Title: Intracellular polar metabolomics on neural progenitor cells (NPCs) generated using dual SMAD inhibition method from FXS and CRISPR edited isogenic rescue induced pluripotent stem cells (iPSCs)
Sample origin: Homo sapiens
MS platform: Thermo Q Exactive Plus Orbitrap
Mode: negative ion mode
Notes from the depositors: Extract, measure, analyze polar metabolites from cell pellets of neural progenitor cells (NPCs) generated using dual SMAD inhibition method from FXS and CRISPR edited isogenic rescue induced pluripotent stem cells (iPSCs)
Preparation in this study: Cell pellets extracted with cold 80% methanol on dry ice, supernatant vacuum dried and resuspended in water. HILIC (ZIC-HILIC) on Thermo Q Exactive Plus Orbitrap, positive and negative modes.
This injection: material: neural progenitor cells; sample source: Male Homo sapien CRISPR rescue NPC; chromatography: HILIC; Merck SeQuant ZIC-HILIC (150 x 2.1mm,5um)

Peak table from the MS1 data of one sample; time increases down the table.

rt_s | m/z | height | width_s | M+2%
506 | 214.073 | 2.9e5 | 13 | -
506 | 213.089 | 2.8e5 | 13 | -
506 | 135.055 | 2.8e5 | 14 | -
506 | 194.905 | 2.7e5 | 16 | -
506 | 134.071 | 2.6e5 | 6 | -
506 | 210.078 | 2.6e5 | 11 | -
506 | 406.902 | 2.5e5 | 16 | 19
506 | 111.055 | 2.5e5 | 7 | -
506 | 201.077 | 2.4e5 | 11 | -
506 | 155.946 | 2.4e5 | 10 | -
506 | 152.045 | 2.2e5 | 7 | -
506 | 200.093 | 2.2e5 | 9 | -
506 | 160.061 | 2.2e5 | 20 | -
506 | 183.067 | 2.2e5 | 10 | -
506 | 120.019 | 2.1e5 | 6 | -
506 | 174.066 | 2.1e5 | 10 | -
506 | 191.056 | 2.1e5 | 11 | -
506 | 193.072 | 2.0e5 | 18 | -
506 | 151.050 | 2.0e5 | 13 | -
506 | 185.082 | 2.0e5 | 9 | -
506 | 211.073 | 1.8e5 | 11 | -
506 | 205.072 | 1.7e5 | 7 | -
506 | 140.071 | 1.7e5 | 50 | -
506 | 148.062 | 1.6e5 | 7 | -
506 | 203.056 | 1.6e5 | 9 | -
506 | 196.062 | 1.6e5 | 13 | -
506 | 147.055 | 1.5e5 | 10 | -
506 | 204.088 | 1.5e5 | 9 | -
506 | 165.077 | 1.5e5 | 7 | -
506 | 189.040 | 1.3e5 | 26 | -
506 | 148.014 | 1.1e5 | 10 | -
506 | 670.175 | 9.8e4 | 8 | -
506 | 302.099 | 9.3e4 | 11 | -
506 | 484.880 | 8.7e4 | 10 | -
506 | 236.056 | 8.7e4 | 20 | -
506 | 242.067 | 8.4e4 | 28 | -
506 | 162.041 | 8.1e4 | 6 | -
506 | 149.071 | 7.7e4 | 9 | -
508 | 71.012 | 6.7e5 | 19 | -
508 | 104.034 | 6.0e5 | 4 | -
508 | 90.985 | 4.7e5 | 6 | -
508 | 120.065 | 4.3e5 | 43 | -
508 | 204.051 | 2.9e5 | 9 | -
508 | 228.089 | 2.0e5 | 6 | -
508 | 165.066 | 1.6e5 | 24 | -
508 | 155.035 | 1.4e5 | 13 | -
508 | 141.066 | 1.3e5 | 27 | -
508 | 72.992 | 1.3e5 | 10 | -
508 | 100.984 | 1.0e5 | 13 | -
508 | 153.066 | 9.2e4 | 10 | -
508 | 227.067 | 9.1e4 | 16 | -
508 | 278.116 | 8.7e4 | 7 | -
508 | 248.079 | 8.4e4 | 13 | -
508 | 252.100 | 8.2e4 | 16 | -
508 | 231.088 | 7.6e4 | 4 | -
508 | 181.050 | 7.4e4 | 14 | -
508 | 267.100 | 7.4e4 | 14 | -
508 | 234.099 | 7.3e4 | 4 | -
508 | 228.052 | 7.2e4 | 4 | -
508 | 221.154 | 7.0e4 | 47 | -
508 | 235.072 | 6.8e4 | 16 | -
508 | 328.058 | 6.4e5 | 16 | -
508 | 295.093 | 1.7e5 | 12 | -
508 | 265.083 | 1.4e5 | 10 | -
508 | 520.134 | 8.4e4 | 9 | -
509 | 306.091 | 3.6e5 | 13 | -
509 | 103.998 | 1.6e5 | 37 | -
509 | 328.046 | 1.4e5 | 10 | -
509 | 109.028 | 1.3e5 | 61 | -
509 | 305.904 | 1.3e5 | 11 | -
509 | 135.011 | 1.1e5 | 9 | -
509 | 187.097 | 9.2e4 | 20 | -
509 | 444.020 | 9.1e4 | 11 | -
509 | 421.066 | 7.8e4 | 9 | -
509 | 324.093 | 7.7e4 | 12 | -
509 | 166.017 | 7.6e4 | 7 | -
509 | 179.045 | 7.5e4 | 7 | -
510 | 254.078 | 2.3e5 | 13 | -
510 | 254.067 | 1.5e5 | 16 | -
510 | 312.172 | 1.0e5 | 15 | -
510 | 636.146 | 8.1e4 | 11 | -
510 | 658.114 | 7.7e4 | 11 | -
510 | 558.154 | 7.2e4 | 9 | -
511 | 243.062 | 4.2e5 | 13 | -
511 | 152.534 | 3.6e5 | 13 | -
511 | 139.006 | 1.8e5 | 17 | -
511 | 143.045 | 1.5e5 | 4 | -
511 | 462.031 | 9.0e4 | 9 | -
511 | 651.108 | 7.5e4 | 11 | -
511 | 282.111 | 7.4e4 | 7 | -
511 | 244.047 | 7.2e4 | 11 | -
511 | 185.111 | 6.9e4 | 6 | -
511 | 288.066 | 4.7e5 | 12 | 9
511 | 613.161 | 4.1e5 | 9 | 13
511 | 338.067 | 9.4e4 | 10 | -
511 | 488.027 | 9.3e4 | 10 | -
511 | 637.123 | 7.6e4 | 7 | -
511 | 636.132 | 7.5e4 | 7 | -
511 | 262.087 | 7.2e4 | 9 | -
511 | 514.284 | 6.9e4 | 20 | -
512 | 635.142 | 4.0e5 | 10 | -
512 | 200.056 | 3.6e5 | 18 | -
512 | 488.162 | 3.0e5 | 11 | -
512 | 160.006 | 2.8e5 | 13 | -
512 | 119.060 | 2.0e5 | 10 | -
512 | 76.519 | 1.7e5 | 11 | -
512 | 657.113 | 1.7e5 | 14 | -
512 | 304.061 | 1.7e5 | 10 | -
512 | 339.200 | 1.7e5 | 18 | -
512 | 177.033 | 1.5e5 | 14 | -
512 | 251.105 | 1.3e5 | 3 | -
512 | 278.001 | 1.3e5 | 7 | -
512 | 90.026 | 1.2e5 | 67 | -
512 | 116.016 | 1.1e5 | 7 | -
512 | 228.098 | 1.1e5 | 7 | -
512 | 212.093 | 9.7e4 | 6 | -
512 | 209.056 | 9.6e4 | 9 | -
512 | 264.109 | 8.1e4 | 6 | -
512 | 243.044 | 6.0e5 | 9 | -
512 | 305.045 | 1.9e5 | 13 | -
512 | 261.055 | 1.7e5 | 7 | -
512 | 344.032 | 7.4e4 | 13 | -
514 | 382.100 | 3.3e5 | 9 | -
514 | 320.011 | 1.9e5 | 7 | -
514 | 366.043 | 1.2e5 | 10 | -
514 | 618.253 | 9.9e4 | 10 | -
514 | 489.165 | 7.0e4 | 11 | -
515 | 306.253 | 7.2e4 | 9 | -
515 | 398.988 | 7.1e4 | 9 | -
515 | 497.079 | 7.0e4 | 9 | -
515 | 306.026 | 7.7e4 | 6 | -
515 | 632.269 | 7.5e4 | 11 | -
515 | 491.077 | 7.4e4 | 10 | -
516 | 78.957 | 2.7e5 | 9 | -
516 | 475.099 | 1.8e5 | 10 | -
516 | 153.997 | 1.3e5 | 9 | -
516 | 97.180 | 1.1e5 | 8 | -
516 | 94.973 | 8.4e4 | 7 | -
518 | 132.029 | 6.3e5 | 7 | -
518 | 77.968 | 5.1e5 | 100 | -
518 | 78.965 | 4.4e5 | 77 | -
518 | 96.983 | 3.4e5 | 54 | -
518 | 397.988 | 2.9e5 | 7 | -
518 | 174.030 | 2.7e5 | 8 | -
518 | 177.040 | 1.5e5 | 50 | -
518 | 337.051 | 1.5e5 | 6 | -
518 | 123.901 | 8.7e4 | 30 | -
518 | 150.055 | 6.9e4 | 11 | -
518 | 317.057 | 6.9e4 | 7 | -
519 | 315.081 | 7.5e5 | 8 | -
519 | 186.025 | 4.5e5 | 11 | -
519 | 315.069 | 4.1e5 | 7 | 15
519 | 149.046 | 2.7e5 | 8 | -
519 | 133.040 | 2.6e5 | 7 | -
519 | 190.073 | 2.5e5 | 17 | -
519 | 105.037 | 1.7e5 | 11 | -
519 | 331.046 | 1.4e5 | 7 | -
519 | 72.008 | 1.2e5 | 14 | -
519 | 468.129 | 1.0e5 | 13 | -
519 | 176.057 | 9.7e4 | 6 | -
519 | 337.063 | 9.6e4 | 7 | -
519 | 164.082 | 9.5e4 | 6 | -
519 | 220.083 | 8.2e4 | 4 | -
519 | 250.093 | 7.3e4 | 13 | -
521 | 143.070 | 9.2e4 | 11 | -
521 | 349.019 | 7.9e4 | 6 | -
521 | 330.115 | 7.7e4 | 3 | -
521 | 153.054 | 7.1e4 | 6 | -
521 | 498.134 | 8.4e4 | 7 | -
522 | 145.988 | 4.0e5 | 13 | -
522 | 202.003 | 1.8e5 | 11 | -
522 | 157.086 | 1.4e5 | 18 | -
522 | 267.072 | 9.7e4 | 14 | 13
524 | 175.037 | 6.6e5 | 11 | -
524 | 128.029 | 2.9e5 | 6 | -
524 | 128.040 | 1.8e5 | 7 | -
524 | 169.097 | 1.7e5 | 51 | -
524 | 96.992 | 1.3e5 | 11 | -
524 | 97.181 | 1.2e5 | 8 | -
524 | 171.077 | 1.2e5 | 37 | -
524 | 297.244 | 1.1e5 | 6 | -
524 | 136.039 | 9.9e4 | 7 | -
524 | 343.076 | 7.7e4 | 10 | -
524 | 329.112 | 3.3e5 | 9 | -
525 | 111.055 | 2.0e5 | 6 | -
525 | 174.017 | 1.7e5 | 13 | -
525 | 351.094 | 8.2e4 | 8 | -
525 | 122.043 | 7.5e4 | 8 | -
525 | 244.065 | 7.2e4 | 6 | -
526 | 174.048 | 7.6e5 | 7 | -
526 | 189.077 | 3.8e5 | 27 | -
526 | 187.024 | 2.8e5 | 27 | -
526 | 228.064 | 2.5e5 | 13 | -
526 | 212.093 | 1.6e5 | 7 | -
526 | 174.066 | 1.6e5 | 7 | -
526 | 136.948 | 1.5e5 | 17 | -
526 | 156.056 | 1.4e5 | 26 | -
526 | 169.051 | 1.1e5 | 7 | -
526 | 94.983 | 1.1e5 | 10 | -
526 | 185.111 | 1.0e5 | 13 | -
